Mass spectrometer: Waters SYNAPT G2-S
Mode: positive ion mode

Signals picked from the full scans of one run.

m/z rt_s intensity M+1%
663.452 34 1.5e4 44
269.080 34 8.0e3 -
758.219 34 4.5e3 68
271.060 35 1.4e5 12
339.053 35 3.1e4 -
232.136 35 1.1e4 -
209.153 35 3.7e3 -
273.075 35 2.8e3 -
287.090 35 2.3e3 -
216.138 37 1.8e5 -
313.070 37 7.1e4 -
285.075 37 4.4e4 13
202.122 37 4.2e4 -
174.091 37 6.8e3 -
173.083 37 6.5e3 -
214.122 37 5.3e3 -
172.076 37 4.8e3 -
139.039 37 4.4e3 -
186.091 37 3.8e3 -
188.107 37 3.2e3 16
137.059 37 3.2e3 -
204.137 37 2.9e3 -
255.065 38 3.4e5 12
323.058 38 7.7e4 -
123.044 38 4.0e4 6
190.122 38 2.9e4 -
144.084 38 1.9e4 18
107.049 38 1.2e4 8
133.065 38 1.2e4 -
234.149 39 6.5e4 12
211.169 39 3.0e4 -
175.148 39 3.0e4 13
193.159 39 2.6e4 -
121.101 39 2.3e4 11
251.161 39 1.1e4 -
119.086 39 7.5e3 -
105.070 39 7.0e3 -
118.065 39 6.1e3 8
133.101 39 5.4e3 16
107.085 39 4.4e3 -
125.096 39 4.1e3 -
137.096 39 3.6e3 -
191.143 39 3.6e3 -
287.055 39 3.5e3 -
165.054 39 3.2e3 -
135.117 39 2.9e3 -
137.133 39 2.9e3 -
139.112 39 2.8e3 -
176.107 39 2.3e3 -
164.071 40 4.4e4 -
351.016 40 1.9e4 16
230.117 40 8.1e3 -
176.070 40 6.0e3 -
355.047 40 5.3e3 -
193.049 40 4.6e3 -
173.133 40 4.2e3 15
149.060 40 3.9e3 -
112.076 40 3.2e3 -
153.055 40 2.9e3 -
267.157 40 2.8e3 -
275.091 40 2.8e3 -
449.252 40 2.5e3 -
134.060 41 3.7e5 6
191.118 41 6.0e4 -
106.065 41 2.1e4 -
259.096 41 4.2e3 -
246.113 41 4.0e3 -
211.144 41 2.5e3 -
332.331 42 3.2e4 -
285.075 42 2.0e4 18
177.102 42 1.6e4 -
301.070 42 1.1e4 15
110.060 42 9.8e3 -
409.021 42 8.9e3 -
329.065 42 3.1e3 -
315.086 42 3.0e3 -
792.589 43 2.6e5 -
162.055 43 2.2e4 8
346.167 43 1.7e4 -
209.128 43 1.0e4 -
304.299 43 7.8e3 -
179.143 43 4.4e3 -
284.331 43 3.8e3 -
196.097 43 2.9e3 -
166.086 43 2.7e3 -
201.162 43 2.5e3 -
122.060 44 8.0e4 -
202.017 44 7.5e4 -
177.164 44 5.3e3 -
277.216 44 3.4e3 -
153.090 44 2.7e3 -
190.086 44 2.4e3 -
127.087 44 2.4e3 -
344.152 45 5.3e4 16
384.274 45 4.8e4 -
327.200 45 4.1e4 15
298.096 45 4.0e4 -
136.062 45 2.3e4 -
348.183 45 1.5e4 -
168.113 45 1.5e4 -
283.174 45 1.3e4 -
133.086 45 1.3e4 -
175.126 45 8.7e3 -
349.183 45 8.2e3 -
177.112 45 8.2e3 -
126.022 45 8.1e3 -
219.138 45 8.1e3 -
174.091 45 7.2e3 -
109.101 45 6.2e3 -
237.123 45 6.2e3 -
205.122 45 5.8e3 -
365.156 45 5.4e3 -
237.148 45 5.2e3 -
123.117 45 5.1e3 -
185.080 45 5.0e3 -
151.112 45 4.7e3 -
409.182 45 4.6e3 -
292.120 45 4.5e3 -
223.133 45 4.5e3 -
264.124 45 4.4e3 -
149.096 45 4.3e3 -
342.137 45 4.3e3 -
225.148 45 4.3e3 -
316.121 45 4.2e3 -
235.133 45 3.9e3 -
223.169 45 3.9e3 -
180.113 45 3.8e3 -
290.141 45 3.8e3 -
313.273 45 3.8e3 -
191.107 45 3.7e3 -
330.173 45 3.6e3 -
146.060 45 3.5e3 -
153.054 45 3.5e3 -
145.101 45 3.4e3 -
337.273 45 3.4e3 -
245.077 45 3.3e3 -
147.117 45 3.2e3 -
288.126 45 3.0e3 -
189.102 45 3.0e3 -
135.081 45 2.9e3 -
227.140 45 2.9e3 -
159.117 45 2.9e3 -
179.106 45 2.8e3 -
268.154 45 2.8e3 -
207.138 45 2.8e3 -
126.055 45 2.7e3 -
205.159 45 2.7e3 -
242.175 45 2.6e3 -
221.153 45 2.5e3 -
197.116 45 2.4e3 -
215.142 45 2.4e3 -
131.086 45 2.4e3 -
181.086 45 2.3e3 -
410.180 46 7.0e4 -
298.201 46 3.1e4 17
234.149 46 1.5e4 -
360.146 46 6.8e3 -
305.156 46 4.6e3 -
211.107 46 3.8e3 -
163.112 46 3.7e3 -
265.154 46 3.4e3 -
356.243 46 3.3e3 -
189.127 46 2.8e3 -
313.070 46 2.6e3 -
245.095 47 2.0e4 -
344.243 47 1.0e4 -
256.154 47 8.7e3 16
262.111 47 8.5e3 -
213.185 47 7.1e3 -
123.055 47 6.6e3 -
127.039 47 5.9e3 -
239.139 47 3.7e3 17
389.215 47 3.1e3 -
376.222 47 2.7e3 -
310.163 48 1.3e4 16
215.085 48 8.2e3 15
398.252 48 6.2e3 26
462.266 48 5.6e3 27
279.083 48 5.4e3 18
144.102 48 4.5e3 -
330.227 48 3.0e3 -
167.082 48 2.6e3 -
140.082 49 1.5e4 9
240.159 49 4.9e3 -
242.138 51 1.0e4 19
188.074 51 9.0e3 12
224.128 51 4.4e3 15
167.106 51 4.3e3 -
181.122 51 4.0e3 -
281.149 51 3.7e3 20
134.096 51 2.5e3 -
208.097 51 2.4e3 -
153.066 52 3.7e4 8
108.044 52 4.3e3 -
244.154 52 3.6e3 -
131.049 53 1.1e4 12
103.054 53 8.1e3 12
238.144 53 5.4e3 -
177.127 53 3.2e3 -
136.039 54 8.2e4 7
